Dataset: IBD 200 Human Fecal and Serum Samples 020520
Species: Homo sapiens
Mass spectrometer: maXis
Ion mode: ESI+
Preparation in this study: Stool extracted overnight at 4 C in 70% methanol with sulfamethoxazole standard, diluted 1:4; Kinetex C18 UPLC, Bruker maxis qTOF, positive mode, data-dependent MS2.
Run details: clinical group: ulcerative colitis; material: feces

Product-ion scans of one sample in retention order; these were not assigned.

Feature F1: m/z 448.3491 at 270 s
128.0701|33 156.1000|4 161.1313|5 255.2097|6 273.2166|4
430.3309|100 431.3332|28

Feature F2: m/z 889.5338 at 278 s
199.1818|9 227.1760|21 267.1208|9 302.1491|100 303.1530|12
312.2306|7 326.2419|51 362.2172|11 376.2219|8 397.3102|10
425.3122|43 426.3153|16 465.2144|51 475.2906|31 476.2976|9
489.3094|28 490.3081|7 560.3723|19 561.3707|16 588.3760|43
589.3805|23 590.3872|8

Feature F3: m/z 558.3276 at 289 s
73.0281|11 80.0520|8 89.0586|49 102.0662|32 115.0749|9
124.0800|38 131.0697|8 133.0851|100 144.0756|37 146.0953|23
166.0892|18 175.0886|7 177.1104|44 188.1041|16 199.1247|13
210.1154|12 221.1180|8 221.1350|8 232.1299|20 283.1761|7
481.2566|8 525.2892|7

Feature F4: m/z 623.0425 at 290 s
89.0592|4 269.9363|4 329.9584|4 331.9527|6 351.9597|8
353.9533|6 393.9686|17 413.9746|11 415.9714|12 455.9887|18
457.9818|5 475.9926|21 477.9882|38 478.9835|5 540.0056|100
541.0054|12 558.0148|30 559.0156|4

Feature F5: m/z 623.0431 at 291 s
269.9358|4 289.9443|5 331.9540|7 351.9581|6 353.9520|6
373.9667|4 393.9698|17 395.9631|6 413.9758|14 415.9734|19
455.9886|14 457.9792|4 475.9925|18 477.9898|44 540.0067|100
541.0060|10 558.0164|34

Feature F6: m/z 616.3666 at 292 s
73.0285|15 80.0537|16 87.0436|8 89.0590|58 102.0666|49
124.0805|60 133.0849|100 134.0885|8 144.0758|38 146.0922|29
155.0974|17 166.0882|21 168.1066|12 175.0936|9 177.1108|73
188.1027|16 190.1207|9 193.1115|8 210.1107|7 221.1387|24
232.1277|17 254.1422|13

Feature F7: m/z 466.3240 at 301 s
93.0690|11 107.0848|11 133.1008|11 143.0840|11 145.0990|24
158.0804|28 161.1314|15 199.1477|24 209.1329|26 211.1475|15
213.1644|44 225.1633|20 227.1422|28 227.1801|18 241.1912|15
295.2433|13 319.2411|46 320.2436|13 337.2534|100 338.2563|15
412.2849|78 413.2856|20

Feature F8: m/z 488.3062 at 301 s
356.2670|23 413.2642|100 423.3181|21 470.2801|55 471.2804|34

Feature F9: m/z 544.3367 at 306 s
121.0996|13 136.0390|11 147.1159|13 154.0485|12 159.1167|21
161.1310|12 185.1330|13 199.1487|20 209.1320|29 213.1623|20
218.0794|15 223.1484|11 227.1420|27 227.1776|15 236.0907|42
293.2225|12 295.2426|16 319.2404|30 337.2524|97 338.2542|25
490.2952|100 491.3002|33

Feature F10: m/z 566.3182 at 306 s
181.0846|20 267.1200|21 309.2065|12 351.1731|15 530.2829|16
548.2997|100 549.3027|39 550.3058|26

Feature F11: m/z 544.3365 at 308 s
133.1021|14 136.0382|23 145.1006|15 154.0473|22 159.1152|21
173.1356|15 185.1318|13 199.1480|33 209.1335|21 213.1620|31
225.1650|19 227.1421|30 229.1581|16 236.0912|58 239.1767|16
241.1925|19 295.2406|14 319.2420|54 337.2533|65 338.2530|21
490.2933|100 491.2973|32

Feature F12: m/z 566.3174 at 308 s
126.1426|16 139.0059|20 199.1502|15 548.2946|100 549.3062|32
564.2774|17

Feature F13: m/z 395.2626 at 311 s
175.1119|100

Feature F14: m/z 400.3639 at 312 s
115.9604|13 121.1030|10 398.3412|100

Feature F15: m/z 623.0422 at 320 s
331.9528|8 393.9711|13 413.9790|14 415.9713|14 455.9866|16
457.9872|8 475.9902|15 477.9896|30 540.0062|100 541.0096|11
558.0182|32

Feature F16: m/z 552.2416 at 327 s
235.1331|8 267.1204|5 337.1229|6 367.2089|5 395.2212|11
396.2179|6 413.2283|14 431.2681|7 466.2570|6 493.1924|25
494.2006|9 495.1892|6 511.2048|100 512.2092|11 513.2044|8
514.2148|5 529.2133|92 530.2176|45 531.2120|15 534.3231|6
547.2280|10 550.3712|6

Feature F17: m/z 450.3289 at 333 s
95.0848|27 109.1012|38 119.0855|27 121.0992|34 133.1014|40
135.1165|30 145.1016|25 147.1167|24 149.1323|42 161.1317|39
175.1469|30 177.1263|37 187.1469|27 189.1643|30 201.1629|94
211.1479|26 213.1615|37 215.1792|40 254.2021|25 321.2571|60
339.2685|82 414.2991|100

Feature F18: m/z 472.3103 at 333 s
123.0409|57 246.1291|58 454.2881|100

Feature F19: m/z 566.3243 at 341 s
131.0744|48 193.0828|47 237.1057|60 249.1084|55 357.1539|45
395.2494|54 438.2711|44 548.3059|100

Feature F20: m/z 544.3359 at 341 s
136.0384|11 145.1007|12 154.0487|12 159.1156|20 185.1315|11
199.1478|22 209.1322|25 211.1463|11 213.1640|24 218.0803|26
227.1434|35 227.1800|15 236.0903|58 241.1953|11 293.2266|15
295.2410|17 319.2415|38 320.2428|12 337.2518|92 338.2563|27
490.2941|100 491.2983|40

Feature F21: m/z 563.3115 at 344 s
319.2337|15 337.2516|24 379.1449|15 490.2969|100 491.2978|13
492.3016|12 508.3052|23 522.3165|12 526.3140|12 561.2222|18
561.2878|87

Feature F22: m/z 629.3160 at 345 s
123.0408|9 331.1791|6 352.1882|7 493.3153|6 514.2971|7
532.3027|100 533.3082|41 534.3051|5 582.2698|12 626.3820|6

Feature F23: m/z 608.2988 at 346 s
119.0829|6 135.1154|6 159.1217|5 177.1260|8 203.1781|8
213.1609|7 215.1790|9 225.1589|8 229.1900|5 236.0919|12
237.1040|5 295.2448|9 321.2554|18 339.2652|31 340.2725|18
382.2044|10 398.2379|5 410.2321|7 492.3094|100 493.3171|25
494.3178|5 555.1626|6

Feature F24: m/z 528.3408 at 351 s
107.0847|29 121.1005|36 135.1160|25 147.1154|42 149.1313|33
154.0484|26 159.1150|24 161.1317|59 163.1114|24 175.1476|47
177.1277|43 189.1275|24 201.1642|47 215.1790|27 218.0795|24
236.0913|69 321.2560|38 330.1703|25 339.2675|71 340.2716|27
492.3106|100 493.3131|32

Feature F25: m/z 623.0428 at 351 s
331.9564|6 351.9580|5 393.9704|14 413.9768|11 415.9721|9
455.9875|16 457.9841|4 476.0007|15 477.9876|32 540.0063|100
541.0089|9 558.0164|24

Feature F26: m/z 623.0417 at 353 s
289.9411|5 331.9511|4 351.9657|7 353.9620|5 393.9694|14
395.9638|6 413.9750|8 415.9716|8 455.9877|14 457.9829|6
475.9921|11 477.9887|35 478.9814|6 540.0060|100 541.0103|12
558.0170|24 559.0214|5

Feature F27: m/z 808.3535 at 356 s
181.0844|5 413.2651|40 414.2704|37 415.2812|16 716.2980|6
748.3073|8 749.3276|7 776.3130|16 777.3261|10 808.3443|100

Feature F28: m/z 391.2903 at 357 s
93.0699|14 105.0692|20 107.0850|24 119.0844|23 121.1009|15
135.1158|15 145.1007|100 147.1165|22 149.1315|40 159.1173|24
161.1312|17 173.1317|16 185.1315|21 199.1472|42 201.1629|24
213.1623|24 215.1789|29 227.1779|17 309.2563|95 310.2601|30
337.2514|22 355.2636|45

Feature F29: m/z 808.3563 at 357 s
123.0417|8 267.1195|9 369.0899|19 370.0869|9 413.2656|56
414.2355|12 414.2719|46 415.2762|27 449.2417|7 506.1720|9
623.3074|7 662.2863|31 663.2917|16 716.2957|38 717.3051|10
722.3021|15 748.3211|55 749.3230|31 750.3198|19 776.3157|100
777.3254|56 778.3224|21

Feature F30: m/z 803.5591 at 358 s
181.0867|6 369.0848|15 373.2729|5 384.0959|4 392.2878|6
413.2661|100 414.2694|28 415.2074|5 415.2737|10 564.2115|7
662.2807|20 663.2829|6 716.3046|7 722.3146|5 748.3214|19
749.3229|20 776.3203|62 777.3354|18 778.3304|5

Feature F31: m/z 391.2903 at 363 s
95.0842|17 105.0703|15 109.1017|16 119.0842|15 131.0853|14
133.0985|15 143.0841|17 145.1004|75 147.1166|100 148.1217|14
149.1339|16 157.1021|16 159.1163|27 161.1326|27 171.1174|16
173.1316|15 185.1330|19 199.1448|40 211.1463|13 213.1618|29
309.2568|18 325.2518|19

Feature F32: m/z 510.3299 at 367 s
95.0850|22 107.0849|25 109.1009|29 121.0988|27 123.1160|31
133.1006|22 135.1155|32 147.1147|41 149.1316|26 154.0482|21
159.1148|37 201.1630|52 213.1634|21 215.1782|48 218.0806|90
236.0910|100 243.1739|26 321.2589|24 339.2676|62 340.2664|23
492.3156|57 493.3145|20

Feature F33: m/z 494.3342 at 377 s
109.1007|43 121.1005|41 125.0012|25 135.1164|55 136.0381|100
149.1316|54 154.0493|53 177.1245|56 184.0712|44 189.1655|26
203.1783|28 236.0911|31 250.1104|34 276.1233|26 297.2599|26
299.2705|27 318.1703|26 323.2739|64 341.2799|67 431.2427|27
437.2611|52 476.3096|26

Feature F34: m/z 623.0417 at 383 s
125.9920|5 269.9378|5 289.9398|8 291.9370|5 331.9509|8
349.9633|5 351.9598|9 373.9615|6 393.9685|22 413.9763|13
415.9710|12 455.9874|18 457.9807|7 475.9933|25 477.9885|38
478.9933|5 540.0062|100 541.0108|10 558.0162|37

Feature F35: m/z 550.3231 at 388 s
397.2825|5 492.3173|7 514.2969|8 515.2968|5 532.3044|100
533.3080|43 534.3133|9 548.2715|3

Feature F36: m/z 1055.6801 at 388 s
492.3128|59 493.3149|19 494.3146|3 510.3214|60 511.3268|19
512.3244|3 528.3320|100 529.3342|38 530.3376|7

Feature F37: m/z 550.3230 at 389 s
176.0304|4 397.2705|5 492.3156|4 514.2911|8 515.2935|4
532.3040|100 533.3077|28 534.3121|6 548.2738|4

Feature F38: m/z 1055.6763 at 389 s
492.3105|72 493.3189|21 494.3159|4 510.3216|68 511.3190|21
528.3319|100 529.3353|30 530.3365|11

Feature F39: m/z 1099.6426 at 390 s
155.0679|6 173.0775|5 572.2942|100 573.2974|24 574.3002|7
664.2599|9 1080.6345|5

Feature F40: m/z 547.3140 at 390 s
198.0842|4 203.1786|4 250.1111|4 295.2435|4 339.2636|6
383.2076|4 397.2702|7 436.2556|4 492.3123|100 493.3153|24
510.3119|8 511.3253|4 520.2912|4 528.3362|7 529.2895|5
529.7861|6 532.3041|47 533.3096|18 534.3027|4 545.3474|6
547.3082|5

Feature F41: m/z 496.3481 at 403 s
86.0954|10 104.1067|32 124.9992|9 184.0730|100 185.0760|6
313.2723|4 496.3423|7

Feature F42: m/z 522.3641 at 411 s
86.0961|8 104.1062|35 124.9992|7 166.0587|4 184.0730|100
185.0736|4 258.1125|4 339.2870|5 504.3399|4 522.3568|15

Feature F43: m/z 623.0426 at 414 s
289.9443|5 290.9215|5 311.9490|4 331.9554|11 333.9518|5
351.9583|4 391.9746|5 393.9689|20 413.9755|8 415.9725|9
455.9886|11 475.9943|15 477.9896|32 494.0048|4 540.0057|100
541.0150|13 558.0195|30

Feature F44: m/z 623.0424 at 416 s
125.9903|7 289.9417|4 331.9519|7 351.9595|8 353.9569|6
393.9695|24 413.9721|10 415.9702|14 455.9856|16 457.9794|7
475.9927|16 476.9959|5 477.9895|39 478.9924|4 540.0043|100
541.0080|11 558.0131|43

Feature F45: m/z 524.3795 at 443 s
86.0951|4 104.1059|30 123.0425|5 124.9990|6 142.9442|4
155.0092|7 179.1050|4 181.0222|4 184.0725|100 185.0743|8
193.0806|5 205.0581|4 235.0927|4 258.1121|4 341.3000|11
448.2881|6 506.3550|6

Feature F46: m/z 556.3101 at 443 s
209.0764|12 421.2697|15 512.3095|100 513.3179|14 531.3290|11

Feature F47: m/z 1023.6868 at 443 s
341.2852|6 494.3264|99 495.3311|33 512.3361|100 513.3394|42
514.3449|4 1023.6737|4

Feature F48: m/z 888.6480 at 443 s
123.0404|12 323.2760|5 341.2885|6 494.3266|100 495.3300|47
496.3369|10 512.3357|55 513.3327|8 556.2961|8

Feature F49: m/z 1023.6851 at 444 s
341.2836|15 494.3259|100 495.3288|32 496.3338|4 512.3381|94
513.3409|32 514.3334|4

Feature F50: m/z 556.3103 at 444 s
123.0406|39 137.0554|30 153.0490|19 421.2751|37 512.3116|100
513.3123|49

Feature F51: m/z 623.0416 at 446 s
269.9365|5 287.9464|4 289.9442|4 292.9240|4 331.9529|7
351.9579|6 393.9717|19 413.9765|15 415.9768|11 455.9838|18
457.9782|7 475.9919|14 477.9875|36 479.0004|5 540.0059|100
541.0107|9 558.0175|33 602.0185|4 623.0325|84

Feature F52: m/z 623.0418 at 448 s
291.9374|7 331.9552|5 349.9597|5 351.9646|6 393.9693|16
413.9741|10 415.9748|11 455.9889|15 475.9922|25 477.9893|36
540.0046|100 541.0135|7 558.0159|34

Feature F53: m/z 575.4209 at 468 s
123.0418|11 237.1114|7 343.2395|5 446.3095|6 575.4155|100

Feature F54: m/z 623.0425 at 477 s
287.9416|4 289.9415|4 290.9271|5 291.9384|5 331.9541|13
351.9611|10 353.9519|6 393.9727|19 413.9733|12 414.9641|5
415.9712|16 455.9884|17 457.9867|5 475.9923|17 477.9893|43
478.9899|5 540.0063|100 541.0165|8 558.0156|31 559.0235|5

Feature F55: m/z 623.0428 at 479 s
289.9441|8 290.9261|4 291.9374|5 331.9522|10 373.9637|5
391.9734|6 393.9693|16 413.9765|15 415.9673|8 455.9860|19
457.9901|5 475.9950|25 477.9925|38 478.9883|5 520.0010|5
540.0068|100 541.0073|11 558.0146|27 559.0220|6

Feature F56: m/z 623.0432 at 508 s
123.0784|4 125.9918|6 269.9356|6 311.9471|4 331.9548|7
351.9591|5 353.9604|4 393.9678|18 395.9647|4 413.9760|8
415.9724|13 455.9861|15 475.9915|17 477.9876|34 478.9915|9
540.0037|100 541.0087|8 558.0186|30

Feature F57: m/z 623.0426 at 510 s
125.9922|4 269.9375|4 289.9426|5 325.2146|4 331.9531|7
349.9660|5 351.9584|5 353.9521|7 393.9697|16 413.9796|11
414.9709|5 415.9736|9 455.9897|12 457.9809|6 475.9921|13
477.9905|33 540.0057|100 541.0083|8 558.0153|19 559.0297|5

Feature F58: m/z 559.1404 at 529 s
80.9476|91 128.9539|84 137.0557|80 163.0731|100 165.0523|86
181.0824|92 195.1003|72 200.9523|74 216.9240|85 223.0916|67
515.3690|69

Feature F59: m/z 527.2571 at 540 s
80.9470|31 121.0620|16 123.0398|100 123.1162|15 137.0565|13
179.1003|17 181.0811|16 184.8891|55 193.0835|21 195.0993|27
197.0774|33 209.0790|31 211.0924|22 221.1131|14 223.0931|13
225.1106|13 237.1106|22 251.1275|18 265.1097|20 295.1464|14
323.1508|17 525.2820|40

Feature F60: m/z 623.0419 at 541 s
331.9508|11 351.9598|11 353.9550|6 393.9676|15 413.9752|9
415.9736|14 455.9901|17 475.9946|17 477.9892|34 478.9897|8
540.0038|100 541.0052|9 558.0192|30

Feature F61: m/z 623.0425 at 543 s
125.9933|5 288.9304|5 329.9566|5 331.9526|6 333.9536|4
351.9657|7 353.9523|7 373.9624|6 393.9697|19 395.9661|5
413.9752|10 415.9770|21 455.9872|19 457.9799|5 475.9915|19
476.9982|5 477.9885|48 540.0068|100 541.0135|12 558.0195|29

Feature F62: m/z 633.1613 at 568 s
90.9770|36 123.0402|100 123.0800|31 200.9566|53 205.1575|40
226.9526|66 271.1137|39 295.1167|34 309.1292|33 325.1624|31
355.0699|35

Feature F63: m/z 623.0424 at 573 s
123.0399|8 181.0836|7 184.8852|5 195.0639|5 197.0794|6
221.0763|5 237.1100|8 247.9333|5 292.9212|6 310.9947|5
331.9509|9 351.9596|8 354.9367|7 393.9683|23 413.9750|7
415.9693|9 455.9865|14 475.9904|15 477.9903|34 540.0052|100
541.0071|11 558.0197|32
